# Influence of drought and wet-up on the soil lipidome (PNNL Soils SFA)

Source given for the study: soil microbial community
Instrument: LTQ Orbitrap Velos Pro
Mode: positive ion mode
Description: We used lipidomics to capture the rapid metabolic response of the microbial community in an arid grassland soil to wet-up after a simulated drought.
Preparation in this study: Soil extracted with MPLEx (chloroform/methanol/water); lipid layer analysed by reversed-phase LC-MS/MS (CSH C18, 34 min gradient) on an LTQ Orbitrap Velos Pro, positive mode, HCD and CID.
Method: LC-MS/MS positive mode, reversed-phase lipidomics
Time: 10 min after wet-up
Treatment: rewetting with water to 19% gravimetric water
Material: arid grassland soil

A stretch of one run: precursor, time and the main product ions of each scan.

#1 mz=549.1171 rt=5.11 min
• 411.2396, 27
• 419.2868, 34
• 423.3949, 37
• 425.2185, 39
• 430.2358, 31
• 436.2873, 39
• 445.2545, 44
• 447.2540, 34
• 449.2658, 36
• 461.3351, 63
• 463.2982, 66
• 464.3532, 56
• 465.2522, 38
• 467.3049, 36
• 475.2647, 50
• 479.3828, 67
• 480.3385, 66
• 481.2815, 257
• 485.3651, 56
• 489.2929, 86
• 490.4035, 30
• 491.2855, 59
• 493.3044, 55
• 503.3778, 53
• 504.4201, 31
• 505.3857, 33
• 507.3447, 29
• 512.3876, 73
• 513.3408, 202
• 514.3500, 33
• 517.3712, 47
• 521.3444, 150
• 530.3687, 435
• 531.3483, 1000
• 532.3976, 101
• 540.0843, 32

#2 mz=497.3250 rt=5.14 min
• 93.0695, 68
• 97.0643, 153
• 107.0852, 77
• 109.1008, 70
• 111.0801, 164
• 121.1008, 126
• 123.0799, 72
• 123.1164, 63
• 129.0541, 86
• 133.1007, 119
• 135.1166, 119
• 147.0801, 1000
• 149.0957, 175
• 153.0908, 244
• 161.0594, 203
• 163.0750, 123
• 171.1013, 292
• 209.0804, 133
• 239.0905, 62
• 245.1905, 78
• 287.1272, 268
• 289.1429, 96
• 305.1375, 260
• 339.1947, 119
• 343.1896, 82
• 371.2564, 99
• 377.2443, 98
• 393.2402, 95
• 395.2565, 236
• 405.2413, 124
• 411.2511, 94
• 413.2669, 120
• 423.2523, 184
• 461.3055, 379
• 479.3156, 789
• 497.3307, 541

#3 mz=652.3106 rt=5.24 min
• 291.0646, 36
• 309.0837, 403
• 378.4634, 42
• 379.0973, 207
• 407.0918, 62
• 449.1961, 465
• 467.1136, 579
• 477.2310, 403
• 494.3980, 85
• 495.2338, 479
• 519.3029, 20
• 537.1740, 347
• 547.2919, 36
• 563.4712, 45
• 565.1324, 1000
• 583.3472, 23
• 584.3165, 24
• 616.4145, 31
• 633.4250, 44
• 634.4579, 188
• 635.3707, 77

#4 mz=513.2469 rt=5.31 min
• 147.0305, 61
• 153.0431, 57
• 171.0829, 46
• 299.1293, 34
• 317.1644, 51
• 331.0795, 35
• 335.1531, 394
• 349.1353, 333
• 411.2817, 25
• 414.3242, 34
• 425.2885, 21
• 429.2755, 36
• 439.2606, 21
• 442.3072, 74
• 445.1962, 76
• 457.1627, 25
• 459.3923, 27
• 467.2561, 23
• 469.3334, 28
• 477.3147, 174
• 485.4084, 50
• 495.2935, 1000

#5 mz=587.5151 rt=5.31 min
• 242.2468, 72
• 272.2713, 154
• 282.3288, 55
• 290.2539, 126
• 297.2252, 81
• 298.2601, 400
• 299.2212, 70
• 314.0986, 46
• 315.1891, 44
• 316.2561, 144
• 342.3162, 105
• 418.3985, 55
• 419.3754, 209
• 420.3264, 39
• 501.3170, 59
• 503.4221, 42
• 514.4009, 54
• 515.4180, 42
• 519.3752, 97
• 527.4028, 88
• 529.4118, 76
• 531.3724, 50
• 539.6557, 46
• 541.4946, 48
• 543.5688, 77
• 551.4229, 155
• 559.3774, 37
• 568.5162, 142
• 569.4444, 1000
• 570.4026, 149

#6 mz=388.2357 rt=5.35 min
• 142.9995, 26
• 159.9247, 143
• 219.9531, 1000
• 310.1538, 32
• 326.1538, 34
• 328.1632, 465
• 340.2441, 25
• 344.1812, 30
• 370.1939, 89

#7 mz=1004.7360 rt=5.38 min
• 288.1965, 32
• 290.1707, 190
• 592.2761, 40
• 597.4740, 31
• 643.2831, 31
• 661.6368, 37
• 662.5279, 41
• 663.4875, 30
• 705.4355, 82
• 715.4203, 29
• 744.5802, 32
• 745.6578, 22
• 778.5092, 42
• 818.6384, 23
• 820.6190, 30
• 835.5786, 23
• 857.5903, 37
• 859.6616, 32
• 891.5858, 242
• 892.5119, 82
• 934.8115, 22
• 936.6158, 30
• 944.6960, 54
• 945.6485, 22
• 951.7461, 23
• 954.5668, 27
• 959.7305, 54
• 960.7035, 41
• 968.5677, 66
• 969.5795, 50
• 972.6117, 355
• 973.6407, 126
• 976.6819, 195
• 977.6923, 63
• 986.5851, 1000
• 987.6796, 377

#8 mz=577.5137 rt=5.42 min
• 107.0491, 22
• 107.0856, 29
• 109.0648, 21
• 109.1010, 44
• 119.0845, 30
• 121.1014, 27
• 133.1004, 40
• 135.1174, 23
• 145.1005, 23
• 147.0437, 75
• 147.1168, 29
• 149.9453, 21
• 191.1078, 22
• 191.1413, 21
• 201.1628, 29
• 233.0823, 25
• 233.1162, 23
• 242.2457, 33
• 287.1245, 25
• 288.2527, 296
• 289.1423, 34
• 290.2686, 1000
• 291.2721, 23
• 309.1848, 124
• 353.1405, 25
• 371.1877, 24
• 375.2173, 20
• 401.1949, 73
• 457.1478, 24
• 472.2512, 31
• 514.2611, 26
• 521.2535, 52
• 524.2445, 41
• 542.2527, 935
• 559.3445, 40

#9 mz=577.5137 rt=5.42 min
• 288.1822, 127
• 290.1805, 1000
• 509.3992, 38
• 521.2260, 41
• 541.3314, 40
• 542.2501, 78
• 558.6792, 25
• 559.3470, 224
• 560.2953, 97

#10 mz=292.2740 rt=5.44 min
• 74.0797, 66
• 118.0946, 31
• 122.0648, 200
• 123.0299, 61
• 242.2840, 115
• 243.2050, 1000
• 244.2255, 134
• 273.2032, 309
• 274.2498, 71

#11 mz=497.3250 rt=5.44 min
• 107.0851, 78
• 109.1009, 1000
• 111.0799, 77
• 121.1009, 95
• 123.1166, 91
• 133.1009, 85
• 135.1167, 188
• 147.0802, 452
• 147.1168, 59
• 153.0908, 116
• 163.0750, 118
• 171.1014, 165
• 233.0811, 61
• 239.0915, 63
• 287.1281, 77
• 289.1427, 70
• 325.1793, 82
• 327.1952, 79
• 339.1947, 62
• 343.1901, 163
• 355.1908, 72
• 371.2256, 64
• 377.2463, 111
• 393.2394, 78
• 395.2576, 218
• 405.2428, 91
• 409.2368, 67
• 411.2510, 115
• 413.2672, 375
• 423.2530, 94
• 433.3074, 64
• 437.1885, 91
• 443.2949, 82
• 461.3051, 677
• 479.3161, 834
• 497.3290, 838

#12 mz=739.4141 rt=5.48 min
• 223.0676, 34
• 247.0975, 24
• 295.1429, 20
• 346.2941, 30
• 363.2750, 36
• 394.2545, 87
• 448.2508, 45
• 465.3151, 112
• 493.2873, 385
• 547.3591, 152
• 564.4924, 25
• 592.3825, 275
• 595.3789, 65
• 599.3499, 36
• 612.3651, 39
• 620.4091, 58
• 637.4232, 20
• 640.3714, 688
• 641.1116, 24
• 653.4869, 23
• 668.4424, 42
• 671.3785, 90
• 683.4215, 40
• 693.5708, 31
• 694.4707, 421
• 695.3603, 25
• 703.5031, 43
• 706.6116, 21
• 711.4105, 1000
• 712.1744, 24
• 720.6949, 80
• 721.4405, 522
• 722.3134, 29

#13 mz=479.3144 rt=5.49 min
• 309.1935, 20
• 315.1775, 31
• 341.1845, 24
• 343.2031, 65
• 357.1638, 32
• 371.2240, 32
• 377.2364, 50
• 393.2355, 22
• 395.2478, 110
• 397.2888, 38
• 405.3217, 42
• 409.3396, 32
• 411.2960, 83
• 419.2127, 29
• 421.2832, 23
• 423.2415, 115
• 433.3167, 133
• 437.3103, 27
• 443.2639, 58
• 451.2986, 57
• 460.4312, 35
• 461.3105, 1000
• 462.2648, 44

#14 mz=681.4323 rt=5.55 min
• 308.1165, 37
• 322.1953, 31
• 393.2990, 38
• 421.2654, 319
• 506.3758, 25
• 534.3603, 1000
• 568.3943, 46
• 636.4841, 26
• 645.4512, 22
• 653.4182, 756
• 663.4108, 192
• 681.4286, 39

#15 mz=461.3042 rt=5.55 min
• 307.2691, 48
• 313.1947, 23
• 325.2139, 28
• 327.1702, 26
• 333.1802, 21
• 335.2766, 51
• 339.1508, 53
• 341.2646, 43
• 351.1775, 175
• 353.1898, 47
• 359.1702, 67
• 361.2821, 24
• 363.2109, 21
• 365.1850, 96
• 367.2858, 22
• 373.2188, 43
• 375.1795, 37
• 377.2443, 232
• 379.2216, 58
• 385.2747, 29
• 387.2405, 33
• 391.2000, 79
• 392.1586, 21
• 393.1701, 97
• 401.3504, 21
• 403.3448, 44
• 405.2284, 266
• 407.3791, 20
• 415.2697, 56
• 419.2474, 131
• 425.1956, 156
• 433.2733, 108
• 443.2057, 1000
• 444.1394, 37

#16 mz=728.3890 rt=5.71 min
• 218.9549, 76
• 241.1835, 87
• 312.2889, 68
• 318.1647, 97
• 340.2644, 300
• 346.1543, 487
• 355.3057, 46
• 366.2922, 88
• 383.2794, 167
• 389.1630, 201
• 411.3364, 271
• 417.2008, 159
• 439.3514, 1000
• 459.2302, 304
• 465.3424, 368
• 488.2213, 382
• 510.3469, 51
• 516.2857, 167
• 530.2806, 197
• 536.3591, 537
• 558.3150, 606
• 584.4536, 122
• 586.4544, 49
• 601.3570, 344
• 615.4147, 175
• 629.3694, 732
• 657.3560, 915
• 660.4682, 47
• 682.8290, 69
• 683.4700, 317
• 692.5324, 70
• 693.5321, 56
• 700.4480, 694
• 709.4699, 163
• 710.4691, 859
• 711.4080, 133

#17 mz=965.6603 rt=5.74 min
• 185.1281, 354
• 227.1750, 415
• 256.1650, 505
• 298.2119, 1000
• 299.2154, 725
• 327.2021, 516
• 328.2050, 366
• 366.2739, 315
• 367.2780, 300
• 369.2486, 683
• 370.2520, 635
• 411.2950, 491
• 412.2976, 745
• 413.2975, 396
• 437.3109, 343
• 438.3147, 413
• 440.2858, 650
• 441.2892, 669
• 442.2914, 315
• 482.3326, 443
• 483.3357, 729
• 484.3376, 346
• 509.3507, 464
• 525.3804, 385
• 526.3806, 403
• 551.3996, 328
• 553.3701, 392
• 554.3732, 688
• 555.3754, 414
• 596.4192, 329
• 597.4199, 379
• 625.4100, 404
• 626.4116, 344
• 667.4572, 361
• 668.4600, 436
• 739.4973, 334

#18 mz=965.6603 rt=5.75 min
• 553.3818, 51
• 554.4643, 62
• 625.4857, 55
• 638.5200, 46
• 639.5095, 39
• 666.5016, 51
• 667.5294, 115
• 668.5554, 78
• 709.5645, 68
• 710.6387, 62
• 737.5906, 77
• 738.5758, 216
• 739.6225, 161
• 752.6096, 41
• 779.5969, 51
• 780.5976, 233
• 781.5928, 215
• 806.5902, 67
• 807.6298, 73
• 822.6913, 146
• 823.6568, 144
• 849.7827, 44
• 850.7538, 140
• 851.6649, 833
• 852.6245, 1000
• 893.7180, 200
• 894.6749, 290
• 919.1011, 43
• 919.8055, 162
• 920.6802, 227
• 936.7496, 200
• 937.7216, 291
• 946.6881, 326
• 947.6345, 714
• 948.6014, 109
• 965.6470, 106

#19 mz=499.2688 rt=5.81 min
• 133.0395, 193
• 147.0205, 71
• 153.0791, 46
• 171.0741, 23
• 299.1013, 67
• 317.0923, 65
• 335.1281, 332
• 347.0351, 34
• 365.1304, 27
• 397.1150, 20
• 411.2176, 38
• 413.2262, 39
• 415.2805, 21
• 425.2516, 25
• 429.2791, 22
• 431.2281, 101
• 441.4412, 22
• 443.1356, 44
• 453.3785, 35
• 463.2700, 147
• 481.2649, 1000
• 482.3134, 55

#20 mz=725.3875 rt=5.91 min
• 291.1041, 36
• 345.2861, 42
• 347.2083, 175
• 361.1942, 58
• 363.2450, 36
• 585.3353, 60
• 599.3829, 87
• 601.3619, 55
• 605.4174, 33
• 623.4190, 87
• 637.4396, 74
• 639.4628, 43
• 641.4296, 85
• 649.4845, 29
• 650.5939, 30
• 651.4029, 58
• 653.4098, 30
• 654.4307, 28
• 655.4813, 80
• 656.5148, 96
• 657.3946, 560
• 663.4903, 45
• 664.5131, 28
• 665.4926, 47
• 667.4822, 83
• 668.5011, 38
• 669.4041, 682
• 671.4980, 31
• 679.3740, 35
• 681.5480, 44
• 688.5944, 30
• 689.4836, 162
• 693.5652, 33
• 706.7714, 362
• 707.4634, 1000
• 708.3810, 75

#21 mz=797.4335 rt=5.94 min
• 223.0742, 32
• 272.0894, 21
• 274.0891, 47
• 374.2014, 36
• 384.2065, 43
• 424.3098, 28
• 507.3583, 26
• 518.3816, 49
• 535.3339, 234
• 536.3434, 54
• 553.4212, 36
• 600.4318, 48
• 628.4503, 25
• 630.3613, 355
• 646.4750, 77
• 648.4792, 20
• 650.4797, 27
• 665.3985, 59
• 668.4052, 32
• 686.3629, 91
• 735.5923, 25
• 751.4936, 71
• 753.5721, 252
• 761.5047, 51
• 768.4998, 27
• 769.5504, 36
• 779.4748, 1000
• 780.4568, 73

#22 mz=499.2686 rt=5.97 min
• 133.0493, 204
• 147.0416, 92
• 153.0440, 68
• 171.0143, 34
• 299.1277, 95
• 317.2048, 70
• 335.1520, 547
• 365.1768, 27
• 425.2162, 26
• 431.1562, 110
• 453.3364, 50
• 463.2723, 121
• 481.2747, 1000

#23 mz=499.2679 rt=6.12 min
• 133.0439, 51
• 147.0099, 129
• 153.0387, 100
• 171.0714, 68
• 299.1072, 110
• 317.1685, 109
• 335.1567, 927
• 431.2571, 38
• 463.2907, 56
• 481.2360, 1000
• 481.8617, 26

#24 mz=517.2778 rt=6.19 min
• 291.2361, 29
• 347.2722, 20
• 353.2013, 68
• 377.1502, 51
• 393.2852, 35
• 397.3361, 22
• 415.3863, 37
• 429.3217, 56
• 431.0575, 42
• 433.2117, 29
• 447.3951, 39
• 449.3191, 141
• 457.3326, 28
• 459.3842, 41
• 461.2550, 104
• 463.3091, 34
• 471.4457, 37
• 472.4346, 25
• 473.3727, 25
• 481.3259, 169
• 482.3662, 23
• 499.2896, 1000
• 500.3018, 162

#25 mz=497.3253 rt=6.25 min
• 109.1008, 91
• 121.1008, 88
• 133.1009, 145
• 135.1166, 257
• 147.0802, 217
• 189.1270, 75
• 203.1792, 70
• 239.0910, 307
• 243.1734, 84
• 271.1327, 66
• 277.1434, 86
• 287.1273, 64
• 289.1428, 172
• 307.1531, 177
• 327.1947, 131
• 335.2359, 80
• 339.1945, 148
• 343.1893, 127
• 345.2053, 109
• 355.1902, 153
• 357.2061, 65
• 377.2457, 145
• 383.2565, 120
• 393.2410, 127
• 395.2573, 252
• 401.2693, 158
• 405.2416, 160
• 411.2520, 199
• 413.2671, 95
• 423.2521, 309
• 429.2623, 331
• 443.2939, 90
• 451.3187, 66
• 461.3049, 584
• 479.3153, 1000
• 497.3285, 942

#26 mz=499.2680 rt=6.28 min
• 123.0322, 26
• 147.0361, 179
• 152.9945, 150
• 171.0309, 83
• 299.0998, 149
• 317.1118, 166
• 335.1375, 896
• 481.2300, 1000

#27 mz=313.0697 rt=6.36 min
• 161.0696, 41
• 168.2150, 35
• 169.1404, 76
• 175.0284, 53
• 177.0294, 33
• 183.0811, 32
• 185.0970, 37
• 193.0365, 145
• 197.1972, 33
• 199.1357, 73
• 201.0434, 39
• 209.1001, 34
• 212.9090, 71
• 229.0867, 33
• 233.0422, 37
• 235.1436, 33
• 239.0006, 65
• 243.1569, 38
• 248.1112, 38
• 253.1607, 171
• 254.1420, 39
• 256.1733, 42
• 257.1678, 196
• 263.2362, 84
• 267.0617, 51
• 269.1487, 29
• 271.0769, 53
• 277.1602, 170
• 278.2355, 27
• 280.2320, 46
• 281.2061, 186
• 285.1960, 68
• 294.1998, 273
• 295.1570, 1000
• 296.2487, 91
• 299.9883, 30

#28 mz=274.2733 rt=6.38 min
• 176.1229, 721
• 191.0620, 239
• 203.9185, 472
• 215.2483, 385
• 230.2561, 593
• 232.0186, 393
• 255.2426, 251
• 257.0263, 1000

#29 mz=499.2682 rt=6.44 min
• 123.0181, 37
• 147.0236, 225
• 153.0125, 167
• 171.0056, 101
• 299.1169, 150
• 317.1219, 201
• 335.1569, 850
• 431.2734, 63
• 463.4453, 32
• 481.2590, 1000

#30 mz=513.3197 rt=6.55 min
• 107.0852, 117
• 113.0594, 212
• 121.1010, 137
• 123.1165, 114
• 133.1008, 139
• 135.1165, 241
• 147.0802, 369
• 209.0804, 140
• 239.0910, 166
• 251.0909, 1000
• 275.1266, 114
• 277.1427, 465
• 287.1266, 203
• 289.1422, 154
• 293.1374, 143
• 305.1374, 310
• 313.1778, 130
• 325.1779, 117
• 331.1885, 126
• 337.1797, 146
• 341.1735, 169
• 343.1885, 185
• 355.1888, 212
• 359.1834, 205
• 393.2409, 301
• 409.2366, 122
• 411.2516, 281
• 419.2576, 134
• 421.2357, 254
• 427.2469, 188
• 445.2563, 127
• 459.2890, 195
• 467.3135, 143
• 477.2992, 531
• 495.3098, 537
• 513.3149, 521

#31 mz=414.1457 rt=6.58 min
• 286.2095, 22
• 288.0379, 63
• 289.1743, 112
• 290.1167, 117
• 311.3368, 40
• 327.2508, 34
• 328.2608, 32
• 329.2561, 72
• 330.1964, 71
• 339.1872, 80
• 340.3303, 54
• 343.2136, 89
• 344.3773, 52
• 345.1750, 89
• 346.2386, 79
• 351.6959, 25
• 353.4145, 30
• 354.3344, 28
• 356.4178, 23
• 357.2262, 247
• 358.1163, 468
• 359.1981, 61
• 367.3309, 44
• 368.3530, 51
• 369.3141, 63
• 370.1901, 39
• 371.2830, 32
• 372.3152, 22
• 377.2947, 45
• 378.3285, 35
• 382.2791, 35
• 385.2945, 73
• 386.2176, 69
• 395.2683, 1000
• 396.3247, 841
• 397.2632, 177

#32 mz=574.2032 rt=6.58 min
• 274.2884, 82
• 290.3378, 88
• 291.2386, 61
• 311.1045, 50
• 353.2553, 55
• 369.2576, 106
• 447.3595, 53
• 453.3149, 55
• 471.4003, 52
• 485.4424, 42
• 489.4177, 77
• 497.1867, 53
• 498.3860, 43
• 501.3737, 81
• 505.4680, 104
• 506.3670, 76
• 511.3685, 64
• 513.4319, 57
• 514.4910, 63
• 515.3986, 611
• 516.3876, 324
• 517.2772, 94
• 518.2721, 61
• 527.4882, 43
• 528.3769, 51
• 529.5102, 97
• 537.4662, 134
• 538.4302, 138
• 539.3906, 76
• 545.2312, 74
• 546.2874, 144
• 547.3148, 63
• 555.3951, 1000
• 556.4040, 926
• 557.3604, 163
• 565.0416, 71

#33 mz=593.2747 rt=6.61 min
• 399.2395, 6
• 401.1329, 10
• 439.3194, 7
• 440.9839, 8
• 455.0370, 11
• 456.2807, 6
• 457.2876, 31
• 465.3222, 17
• 469.1754, 8
• 485.3627, 6
• 491.2897, 12
• 507.3062, 8
• 509.1996, 18
• 517.2997, 6
• 519.3169, 8
• 521.2520, 8
• 523.3096, 17
• 524.5319, 11
• 525.4031, 70
• 530.5294, 7
• 531.4011, 6
• 533.3007, 46
• 534.3512, 18
• 535.3805, 7
• 537.2350, 22
• 547.5314, 7
• 549.2933, 9
• 557.3077, 38
• 558.2970, 6
• 561.3419, 6
• 565.4823, 10
• 574.4792, 42
• 575.3834, 290
• 576.4426, 41
• 593.2795, 1000

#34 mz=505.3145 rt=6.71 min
• 144.9559, 105
• 176.9943, 1000
• 251.0899, 82
• 431.2908, 29
• 449.2067, 97
• 469.3090, 33
• 486.5172, 21
• 487.3264, 202
• 488.3268, 30

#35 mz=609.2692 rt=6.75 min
• 405.2950, 35
• 469.3003, 34
• 473.3090, 38
• 485.2811, 47
• 489.3996, 26
• 495.4171, 28
• 507.1082, 50
• 521.3535, 34
• 523.3211, 52
• 525.3917, 52
• 533.4222, 40
• 535.3530, 37
• 536.4189, 44
• 537.3571, 37
• 538.2933, 26
• 539.4167, 33
• 540.4194, 64
• 541.3332, 223
• 547.5222, 28
• 548.4099, 33
• 549.4174, 65
• 550.3262, 93
• 551.3674, 89
• 552.4969, 30
• 553.4046, 88
• 555.2906, 29
• 563.3937, 41
• 565.3447, 63
• 572.5176, 32
• 573.4564, 120
• 577.4713, 42
• 581.3787, 34
• 590.4676, 326
• 591.3993, 1000
• 592.3315, 68
• 599.8990, 53

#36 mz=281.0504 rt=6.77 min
• 109.0744, 24
• 142.1268, 21
• 156.1405, 28
• 165.1491, 34
• 170.1880, 25
• 179.2230, 29
• 184.1454, 35
• 221.1698, 21
• 225.1736, 22
• 245.1655, 418
• 246.1906, 175
• 262.2651, 22
• 263.2141, 1000
• 264.2077, 339

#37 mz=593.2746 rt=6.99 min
• 455.2057, 26
• 457.2615, 33
• 465.3444, 24
• 469.3966, 26
• 491.3146, 26
• 507.3141, 26
• 509.2961, 26
• 521.3761, 23
• 524.5564, 32
• 525.3417, 121
• 533.3188, 1000
• 534.2930, 150
• 535.3055, 21
• 537.2772, 40
• 547.3403, 37
• 549.4049, 21
• 557.4310, 76
• 561.2949, 30
• 565.3193, 53
• 574.4420, 109
• 575.3928, 593
• 576.4865, 44

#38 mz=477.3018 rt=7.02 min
• 364.2412, 67
• 365.1656, 106
• 393.2741, 22
• 419.2400, 38
• 420.2350, 310
• 421.2315, 1000
• 441.2942, 30
• 458.4893, 23
• 459.3164, 200

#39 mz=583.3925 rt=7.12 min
• 307.1685, 21
• 357.2125, 27
• 363.2242, 28
• 375.2380, 28
• 391.2475, 31
• 427.3651, 26
• 429.2964, 54
• 439.3123, 28
• 441.3098, 29
• 443.3445, 28
• 447.2753, 69
• 459.3156, 88
• 481.4052, 27
• 495.3805, 38
• 496.4955, 22
• 497.3620, 133
• 499.3405, 21
• 513.3733, 36
• 514.4533, 74
• 515.3545, 403
• 527.3596, 34
• 547.4088, 53
• 564.5190, 146
• 565.3986, 1000

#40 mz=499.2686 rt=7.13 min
• 147.0214, 121
• 153.0061, 86
• 171.0226, 49
• 279.0814, 21
• 299.1346, 80
• 317.1539, 110
• 335.1375, 969
• 397.1914, 24
• 427.2106, 23
• 431.2690, 87
• 443.2809, 25
• 463.2921, 57
• 481.2437, 1000
• 482.0082, 25
